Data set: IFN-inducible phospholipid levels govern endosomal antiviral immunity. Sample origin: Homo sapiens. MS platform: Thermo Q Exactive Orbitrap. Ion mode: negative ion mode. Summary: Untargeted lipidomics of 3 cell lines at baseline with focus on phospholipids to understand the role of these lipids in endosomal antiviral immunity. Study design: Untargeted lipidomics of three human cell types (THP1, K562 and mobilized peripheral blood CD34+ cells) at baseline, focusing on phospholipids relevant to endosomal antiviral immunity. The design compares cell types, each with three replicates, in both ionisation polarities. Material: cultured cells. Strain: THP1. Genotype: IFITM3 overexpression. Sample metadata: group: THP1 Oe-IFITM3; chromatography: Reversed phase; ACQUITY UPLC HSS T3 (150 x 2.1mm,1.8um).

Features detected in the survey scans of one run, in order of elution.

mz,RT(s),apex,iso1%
209.949,669,1.3e4,-
314.169,669,1.1e4,-
777.596,669,1.1e4,-
819.540,670,7.7e4,-
212.979,670,2.5e4,-
665.358,670,2.3e4,-
996.545,672,1.5e5,54
754.505,672,8.9e4,33
834.590,672,8.8e4,-
787.551,672,6.0e4,65
269.152,672,2.4e4,-
724.496,672,2.0e4,-
656.396,672,1.9e4,-
166.087,672,1.9e4,-
371.157,672,1.4e4,-
820.576,673,1.4e5,59
983.529,673,1.3e5,40
809.521,673,1.2e5,61
969.516,673,1.2e5,-
1001.498,673,9.5e4,-
1197.726,673,9.2e4,64
1035.541,673,9.1e4,55
1011.496,673,7.0e4,63
1211.749,673,6.6e4,70
1052.528,673,4.4e4,-
760.383,673,3.8e4,-
178.098,673,3.4e4,-
1043.542,673,3.1e4,-
1191.805,673,2.7e4,-
1219.712,673,2.5e4,-
190.098,673,2.3e4,-
1038.512,673,2.2e4,-
1055.508,673,2.1e4,-
795.595,673,1.8e4,-
183.102,673,1.7e4,-
943.511,674,1.5e5,-
1002.493,674,1.4e5,71
221.390,674,1.1e5,-
411.349,674,9.2e4,26
886.483,674,7.1e4,-
886.672,674,6.2e4,-
221.641,674,6.0e4,-
1225.761,674,5.7e4,72
464.128,674,5.6e4,32
935.459,674,5.1e4,-
1049.556,674,4.7e4,-
1021.525,674,4.0e4,57
153.903,674,2.5e4,-
270.216,674,2.5e4,-
638.421,674,2.3e4,-
1127.648,674,2.3e4,-
483.153,674,2.2e4,-
596.375,674,2.1e4,-
638.182,674,2.1e4,-
878.668,674,2.1e4,-
621.192,674,2.1e4,-
215.051,674,1.7e4,-
866.595,674,1.7e4,-
879.609,674,1.7e4,-
162.934,674,1.5e4,-
325.312,674,1.3e4,-
917.540,676,1.5e5,57
883.577,676,1.2e5,51
903.523,676,1.1e5,53
796.516,676,6.4e4,-
903.563,676,6.2e4,44
709.533,676,3.0e4,-
1183.712,676,2.5e4,-
722.453,676,2.4e4,-
616.322,676,2.3e4,-
814.567,676,1.4e4,-
857.558,677,9.7e4,44
920.516,677,9.3e4,54
461.334,677,8.0e4,-
961.478,677,7.6e4,58
854.597,677,6.9e4,44
785.535,677,4.2e4,-
978.493,677,3.7e4,58
461.365,677,3.5e4,-
151.087,677,1.8e4,-
268.193,677,1.7e4,-
583.300,677,1.7e4,-
712.495,678,1.3e5,33
919.511,678,7.1e4,-
844.576,678,6.2e4,-
732.520,678,5.1e4,-
678.452,678,4.0e4,-
790.570,678,3.8e4,-
959.531,678,2.9e4,-
215.390,678,2.5e4,-
150.001,678,1.4e4,-
1073.714,680,8.1e4,-
831.487,680,7.0e4,-
853.599,680,7.0e4,-
882.588,680,4.9e4,-
758.537,680,3.6e4,-
223.029,680,3.0e4,-
977.494,680,2.4e4,-
293.180,680,2.2e4,-
519.178,680,2.2e4,-
